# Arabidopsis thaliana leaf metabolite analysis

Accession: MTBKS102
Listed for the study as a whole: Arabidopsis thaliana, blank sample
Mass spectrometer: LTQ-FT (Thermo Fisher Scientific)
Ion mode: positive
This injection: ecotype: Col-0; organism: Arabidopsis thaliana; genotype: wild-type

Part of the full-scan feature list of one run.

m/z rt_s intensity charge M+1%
249.206 2214 2.1e4 - -
731.179 2215 2.7e4 - -
953.431 2215 2.2e4 - -
1101.240 2217 2.7e4 - -
311.001 2218 1.3e4 - -
1162.559 2220 2.4e4 - -
309.993 2220 1.0e4 - -
379.039 2222 2.0e4 - -
1124.789 2222 1.0e4 - -
372.129 2223 2.2e4 - -
249.206 2224 1.6e4 - -
609.290 2226 1.5e4 - -
311.995 2227 3.3e4 - -
523.250 2227 1.7e4 - -
810.386 2227 7.3e3 - -
594.348 2229 3.0e4 - -
1190.589 2231 2.0e4 - -
309.004 2231 1.8e4 - -
236.184 2234 3.1e4 - -
378.039 2234 1.3e4 - -
540.612 2235 2.2e4 3 100
1146.756 2239 1.2e4 - -
1120.729 2240 2.0e4 - -
1176.573 2242 3.2e4 - -
310.001 2243 1.5e4 - -
309.004 2244 1.5e4 - -
1177.576 2245 1.8e4 - -
1140.656 2249 2.0e4 - -
1133.551 2250 1.9e4 - -
307.995 2250 8.6e3 - -
810.387 2250 6.8e3 - -
1115.488 2253 1.5e4 - -
236.184 2254 3.1e4 - -
609.264 2255 1.2e4 - -
811.919 2256 2.6e4 - -
1204.568 2256 2.0e4 - -
609.292 2256 1.7e4 - -
1101.645 2256 1.2e4 - -
311.001 2257 1.3e4 - -
236.184 2258 3.1e4 - -
379.038 2258 2.2e4 - -
541.281 2260 1.1e4 - -
810.387 2260 9.4e3 - -
376.031 2261 9.5e3 - -
271.188 2262 1.2e4 - -
377.041 2263 2.3e4 - -
540.946 2263 1.9e4 - -
607.265 2263 1.8e4 - -
235.190 2265 6.4e3 - -
376.041 2266 1.3e4 - -
1146.508 2266 8.7e3 - -
378.039 2267 1.1e4 - -
461.144 2267 3.3e4 - -
1101.445 2267 3.1e4 1 71
249.206 2268 1.5e4 - -
1176.573 2270 3.1e4 - -
271.188 2271 1.4e4 - -
810.387 2271 1.2e4 - -
376.042 2272 1.6e4 - -
1101.642 2277 1.2e4 - -
1133.551 2278 3.0e4 - -
611.287 2278 1.7e4 - -
236.184 2280 2.9e4 - -
540.947 2280 2.1e4 - -
1160.577 2280 1.5e4 1 91
311.995 2281 3.1e4 - -
609.264 2281 1.1e4 - -
311.995 2284 3.9e4 - -
1173.521 2284 2.6e4 - -
401.178 2285 3.9e4 - -
1120.728 2285 1.7e4 - -
811.919 2287 1.8e4 - -
249.206 2287 1.5e4 - -
1125.631 2288 1.3e4 - -
607.265 2291 1.5e4 - -
236.184 2292 3.3e4 - -
609.264 2294 1.3e4 - -
309.004 2294 1.2e4 - -
1124.626 2297 3.8e4 - -
1174.560 2297 3.6e4 - -
1102.743 2305 1.1e4 - -
235.183 2307 3.1e4 - -
1131.560 2307 1.7e4 - -
1114.484 2308 2.2e4 - -
528.180 2308 1.6e4 - -
607.265 2308 1.2e4 - -
1082.546 2311 4.5e4 1 54
379.038 2311 1.8e4 - -
271.188 2311 1.2e4 - -
609.291 2312 2.2e4 - -
236.184 2314 3.0e4 - -
249.206 2315 1.6e4 - -
308.003 2315 1.5e4 - -
1174.559 2316 3.1e4 1 91
376.041 2317 1.5e4 - -
309.004 2317 1.3e4 - -
1125.631 2317 1.3e4 - -
380.032 2318 4.1e4 - -
540.612 2319 3.4e4 - -
811.919 2320 2.5e4 - -
